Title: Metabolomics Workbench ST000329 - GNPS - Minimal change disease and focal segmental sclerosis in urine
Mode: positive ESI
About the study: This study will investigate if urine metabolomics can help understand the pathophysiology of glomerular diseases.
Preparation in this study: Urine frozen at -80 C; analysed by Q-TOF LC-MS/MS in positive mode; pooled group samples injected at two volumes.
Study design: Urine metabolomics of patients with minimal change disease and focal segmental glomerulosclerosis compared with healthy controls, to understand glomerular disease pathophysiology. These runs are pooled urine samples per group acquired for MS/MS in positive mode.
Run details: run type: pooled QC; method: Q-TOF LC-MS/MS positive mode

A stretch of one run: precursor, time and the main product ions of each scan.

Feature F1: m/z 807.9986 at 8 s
53.016 ... 5.0
73.017 ... 5.9
88.944 ... 4.5
158.815 ... 5.0
169.096 ... 4.5
245.285 ... 4.5
272.268 ... 5.0
304.975 ... 5.1
317.092 ... 5.5
389.780 ... 5.1
397.864 ... 6.0
426.846 ... 4.5
436.444 ... 6.1
470.378 ... 5.5
528.216 ... 12.0
573.308 ... 5.1
629.778 ... 4.5
682.843 ... 4.8
690.406 ... 5.5
747.738 ... 4.6
754.192 ... 4.5
808.009 ... 100.0

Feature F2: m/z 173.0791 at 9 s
59.992 ... 19.3
71.073 ... 100.0
74.051 ... 19.1
91.866 ... 18.8
97.001 ... 18.9
109.096 ... 27.4
113.115 ... 72.3
113.147 ... 23.5
164.055 ... 16.9

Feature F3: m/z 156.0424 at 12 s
52.109 ... 100.0
52.129 ... 41.4
53.751 ... 45.6
54.127 ... 45.7
67.104 ... 45.6
80.144 ... 39.1
80.684 ... 37.3
89.303 ... 37.3
89.466 ... 33.8
101.844 ... 36.0
103.176 ... 41.4
111.086 ... 58.8
122.123 ... 58.2
133.771 ... 41.4
133.877 ... 37.4
136.380 ... 42.8
138.536 ... 33.7
150.261 ... 41.8

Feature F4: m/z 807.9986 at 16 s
142.932 ... 5.2
165.028 ... 5.2
215.930 ... 9.8
267.212 ... 5.9
328.309 ... 6.0
336.320 ... 6.5
364.080 ... 7.2
373.124 ... 5.2
456.271 ... 5.3
465.098 ... 5.2
474.554 ... 10.0
492.675 ... 6.5
514.366 ... 7.3
538.619 ... 10.4
538.683 ... 10.4
595.698 ... 5.9
651.997 ... 5.3
663.325 ... 12.3
727.148 ... 6.5
756.578 ... 6.2
775.814 ... 11.1
808.000 ... 100.0

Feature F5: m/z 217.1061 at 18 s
58.006 ... 8.1
58.990 ... 17.7
59.052 ... 17.4
62.930 ... 16.3
63.971 ... 8.1
73.925 ... 28.6
75.074 ... 9.2
77.078 ... 9.3
88.956 ... 39.3
109.932 ... 8.1
120.940 ... 9.1
130.046 ... 100.0
130.139 ... 8.7
159.102 ... 18.8
160.180 ... 9.1
180.912 ... 8.1

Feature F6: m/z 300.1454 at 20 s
45.037 ... 32.4
80.047 ... 28.5
80.097 ... 8.3
93.060 ... 13.8
106.066 ... 100.0
106.112 ... 13.5
115.013 ... 7.2
151.120 ... 21.9
197.168 ... 8.7
237.204 ... 8.1
247.797 ... 8.4
258.164 ... 12.8
258.198 ... 8.2
259.874 ... 8.1
262.221 ... 8.5
300.148 ... 63.4

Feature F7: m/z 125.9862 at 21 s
56.036 ... 34.4
81.910 ... 12.1
84.962 ... 100.0
84.989 ... 15.1
85.010 ... 15.6
115.087 ... 9.6
122.868 ... 13.4

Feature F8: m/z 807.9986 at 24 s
56.896 ... 6.8
88.113 ... 5.5
186.071 ... 7.8
188.003 ... 6.1
230.815 ... 6.1
253.139 ... 5.0
268.133 ... 5.5
268.830 ... 7.2
313.167 ... 6.2
330.196 ... 6.1
428.820 ... 5.0
437.860 ... 6.1
503.521 ... 5.0
547.278 ... 5.1
583.259 ... 7.7
617.229 ... 5.5
652.027 ... 5.2
711.850 ... 5.5
730.546 ... 7.3
753.988 ... 5.1
781.784 ... 5.3
808.006 ... 100.0

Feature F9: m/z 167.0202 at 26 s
40.964 ... 11.0
84.005 ... 7.6
84.961 ... 100.0
85.000 ... 8.0
105.881 ... 6.7
110.029 ... 8.4
124.837 ... 7.6
124.991 ... 6.0

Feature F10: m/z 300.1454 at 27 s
45.036 ... 28.9
51.040 ... 8.5
75.108 ... 13.9
87.032 ... 7.6
96.065 ... 9.5
106.063 ... 100.0
106.117 ... 13.0
106.140 ... 7.5
138.016 ... 9.3
163.843 ... 8.4
179.110 ... 11.2
186.149 ... 19.4
223.093 ... 21.8
224.007 ... 7.4
231.802 ... 23.3
241.755 ... 10.2
258.111 ... 13.1
258.157 ... 11.0
275.336 ... 9.0
287.850 ... 8.4
300.148 ... 48.2

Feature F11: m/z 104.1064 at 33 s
44.049 ... 15.2
45.039 ... 28.6
45.066 ... 23.4
58.066 ... 94.1
59.071 ... 95.6
60.083 ... 100.0
62.091 ... 9.5
81.009 ... 13.3
88.069 ... 9.3
104.104 ... 47.9

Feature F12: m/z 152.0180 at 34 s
46.058 ... 32.5
58.064 ... 76.6
59.068 ... 77.0
76.070 ... 100.0
77.085 ... 32.2
87.981 ... 28.9
142.118 ... 26.9
142.900 ... 28.7
